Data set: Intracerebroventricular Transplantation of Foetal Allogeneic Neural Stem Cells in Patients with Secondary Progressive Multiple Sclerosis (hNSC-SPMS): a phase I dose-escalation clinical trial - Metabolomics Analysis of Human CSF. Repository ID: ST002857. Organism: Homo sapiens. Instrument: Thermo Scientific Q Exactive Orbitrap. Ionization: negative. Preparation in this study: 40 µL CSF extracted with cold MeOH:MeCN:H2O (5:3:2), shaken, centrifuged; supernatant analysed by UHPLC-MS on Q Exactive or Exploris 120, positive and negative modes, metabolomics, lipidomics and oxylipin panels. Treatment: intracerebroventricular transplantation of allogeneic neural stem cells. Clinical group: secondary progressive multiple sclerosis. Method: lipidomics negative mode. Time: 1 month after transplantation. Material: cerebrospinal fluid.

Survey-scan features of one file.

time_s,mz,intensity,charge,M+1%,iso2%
220,282.252,9.8e3,-,-,-
220,207.088,9.4e3,-,-,-
220,214.189,8.9e3,-,-,-
221,605.447,1.5e4,-,-,-
221,779.572,1.0e4,-,-,-
221,453.272,1.0e4,-,-,-
221,243.180,8.8e3,-,-,-
221,147.055,8.8e3,-,-,-
221,265.156,8.7e3,-,-,-
221,551.033,7.0e3,-,-,-
222,673.564,1.6e4,-,-,-
222,755.528,1.5e4,-,-,-
222,205.159,8.3e3,-,-,-
222,197.118,8.2e3,-,-,-
222,240.161,8.1e3,-,-,-
222,239.202,7.7e3,-,-,-
222,283.228,7.6e3,-,-,-
222,227.129,7.3e3,-,-,-
222,691.520,7.2e3,-,-,-
223,683.584,2.1e4,1,58,-
223,783.549,1.1e4,-,-,-
223,245.151,1.0e4,-,-,-
223,238.145,8.3e3,-,-,-
223,175.087,9.3e3,-,-,-
223,243.135,7.5e3,-,-,-
224,701.542,6.5e4,1,52,-
224,156.102,1.3e4,-,-,-
224,674.568,1.0e4,-,-,-
224,226.108,9.7e3,-,-,-
224,195.077,9.3e3,-,-,-
224,757.526,9.2e3,-,-,-
224,574.110,7.3e3,-,-,-
224,705.572,3.0e4,-,-,-
224,782.548,1.7e4,-,-,-
224,756.530,1.0e4,-,-,-
224,179.056,7.7e3,-,-,-
224,148.051,6.9e3,-,-,-
225,306.201,9.6e3,-,-,-
225,311.100,8.5e3,-,-,-
225,681.551,8.3e3,-,-,-
226,202.098,8.2e3,-,-,-
226,392.075,7.2e3,-,-,-
226,177.066,6.8e3,-,-,-
226,761.561,7.9e4,-,-,-
226,704.569,6.0e4,-,-,-
226,747.547,2.6e4,1,45,-
226,510.119,7.7e3,-,-,-
227,763.564,2.0e4,-,-,-
227,152.082,8.5e3,-,-,-
227,214.189,8.0e3,-,-,-
227,155.070,7.9e3,-,-,-
227,179.071,7.3e3,-,-,-
227,330.292,7.9e3,-,-,-
227,327.193,6.9e3,-,-,-
228,642.576,8.4e4,1,32,-
228,764.535,1.0e4,-,-,-
228,187.133,1.0e4,-,-,-
228,497.168,9.3e3,-,-,-
228,222.678,9.3e3,-,-,-
228,175.133,8.5e3,-,-,-
228,505.052,8.2e3,-,-,-
228,142.050,7.7e3,-,-,-
228,762.564,4.7e4,-,-,-
228,737.517,1.5e4,1,71,-
228,171.077,1.2e4,-,-,-
228,196.097,1.2e4,-,-,-
228,478.217,8.4e3,-,-,-
228,365.219,8.0e3,-,-,-
229,716.614,5.9e4,1,34,-
229,431.033,8.7e3,-,-,-
229,135.055,8.3e3,-,-,-
229,214.108,7.5e3,-,-,-
229,845.637,1.4e4,1,84,-
229,655.160,1.0e4,-,-,-
229,239.202,7.4e3,-,-,-
229,702.337,7.4e3,-,-,-
229,259.122,7.0e3,-,-,-
229,848.667,1.6e4,-,-,-
229,706.573,1.1e4,-,-,-
229,154.933,8.7e3,-,-,-
229,438.827,6.6e3,-,-,-
230,715.611,1.0e5,-,-,-
230,209.085,1.1e4,-,-,-
230,353.201,7.5e3,-,-,-
230,345.035,7.0e3,-,-,-
230,691.566,1.3e4,-,-,-
230,503.203,9.0e3,-,-,-
231,464.238,8.9e3,-,-,-
231,245.151,8.4e3,-,-,-
231,188.092,7.7e3,-,-,-
231,220.109,7.1e3,-,-,-
231,147.055,8.4e3,-,-,-
231,202.144,8.4e3,-,-,-
231,225.186,8.0e3,-,-,-
231,188.082,7.9e3,-,-,-
231,161.071,8.5e3,-,-,-
231,286.203,7.6e3,-,-,-
231,721.147,6.6e3,-,-,-
232,822.651,1.4e4,-,-,-
232,243.180,8.9e3,-,-,-
232,786.674,8.3e4,-,-,-
232,788.674,1.3e4,-,-,-
233,859.708,2.0e4,-,-,-
233,774.637,1.5e4,-,-,-
233,849.670,1.2e4,-,-,-
233,906.661,9.7e3,-,-,-
233,201.113,7.2e3,-,-,-
233,200.092,7.1e3,-,-,-
233,823.647,1.1e4,-,-,-
233,831.677,9.7e3,-,-,-
234,183.102,1.0e4,-,-,-
234,152.082,8.4e3,-,-,-
234,196.842,8.3e3,-,-,-
234,243.135,7.7e3,-,-,-
234,148.051,6.7e3,-,-,-
235,144.066,2.7e4,-,-,-
235,929.768,1.0e4,-,-,-
235,160.097,9.0e3,-,-,-
235,251.140,8.0e3,-,-,-
235,239.159,7.4e3,-,-,-
235,787.674,3.7e4,-,-,-
235,821.648,2.0e4,-,-,-
235,905.659,1.2e4,-,-,-
235,403.001,9.0e3,-,-,-
235,143.082,8.2e3,-,-,-
236,196.109,9.3e3,-,-,-
236,418.196,9.0e3,-,-,-
236,502.209,8.2e3,-,-,-
236,719.150,8.1e3,-,-,-
236,762.395,7.4e3,-,-,-
236,223.377,1.7e4,-,-,-
236,292.026,1.4e4,-,-,-
236,200.173,1.1e4,-,-,-
236,253.156,9.6e3,-,-,-
236,1098.959,8.5e3,-,-,-
237,773.635,2.2e4,-,-,-
237,266.152,1.2e4,-,-,-
237,126.055,1.0e4,-,-,-
237,215.129,9.7e3,-,-,-
237,454.172,9.1e3,-,-,-
237,237.993,8.9e3,-,-,-
237,235.145,8.3e3,-,-,-
237,232.965,2.2e4,-,-,-
237,860.711,1.6e4,-,-,-
237,479.256,1.1e4,-,-,-
237,597.100,9.2e3,-,-,-
237,184.134,9.0e3,-,-,-
237,199.097,8.2e3,-,-,-
237,702.337,8.2e3,-,-,-
237,272.151,9.9e3,-,-,-
237,125.071,9.1e3,-,-,-
237,214.108,8.9e3,-,-,-
237,204.124,8.7e3,-,-,-
237,142.086,8.1e3,-,-,-
237,156.980,7.9e3,-,-,-
238,175.133,8.7e3,-,-,-
238,431.033,8.4e3,-,-,-
238,227.129,7.7e3,-,-,-
239,292.062,1.8e4,-,-,-
239,307.195,1.4e4,-,-,-
239,148.051,7.1e3,-,-,-
239,189.113,7.6e3,-,-,-
239,139.050,8.0e3,-,-,-
239,220.109,7.7e3,-,-,-
240,1017.858,9.5e3,-,-,-
240,585.286,7.7e3,-,-,-
240,747.137,9.8e3,-,-,-
240,311.100,7.0e3,-,-,-
241,236.985,8.1e3,-,-,-
241,179.071,6.9e3,-,-,-
241,535.413,1.1e4,-,-,-
241,340.204,9.9e3,-,-,-
241,171.066,9.7e3,-,-,-
241,235.145,7.5e3,-,-,-
241,145.086,7.4e3,-,-,-
242,222.678,1.0e4,-,-,-
242,1098.957,9.3e3,-,-,-
242,202.098,8.6e3,-,-,-
242,702.543,8.5e3,-,-,-
242,265.947,8.4e3,-,-,-
242,210.946,8.2e3,-,-,-
242,478.217,8.2e3,-,-,-
242,179.991,6.7e3,-,-,-
242,453.272,9.4e3,-,-,-
242,279.164,8.9e3,-,-,-
242,205.098,8.3e3,-,-,-
242,186.924,6.9e3,-,-,-
243,288.182,1.6e4,-,-,-
243,231.090,9.3e3,-,-,-
243,240.161,8.3e3,-,-,-
243,445.240,8.1e3,-,-,-
243,194.981,8.9e3,-,-,-
243,175.087,8.6e3,-,-,-
243,175.097,8.0e3,-,-,-
244,200.173,8.6e3,-,-,-
244,204.124,8.3e3,-,-,-
244,194.118,8.2e3,-,-,-
244,225.186,7.8e3,-,-,-
244,173.092,2.1e4,-,-,-
244,201.113,9.2e3,-,-,-
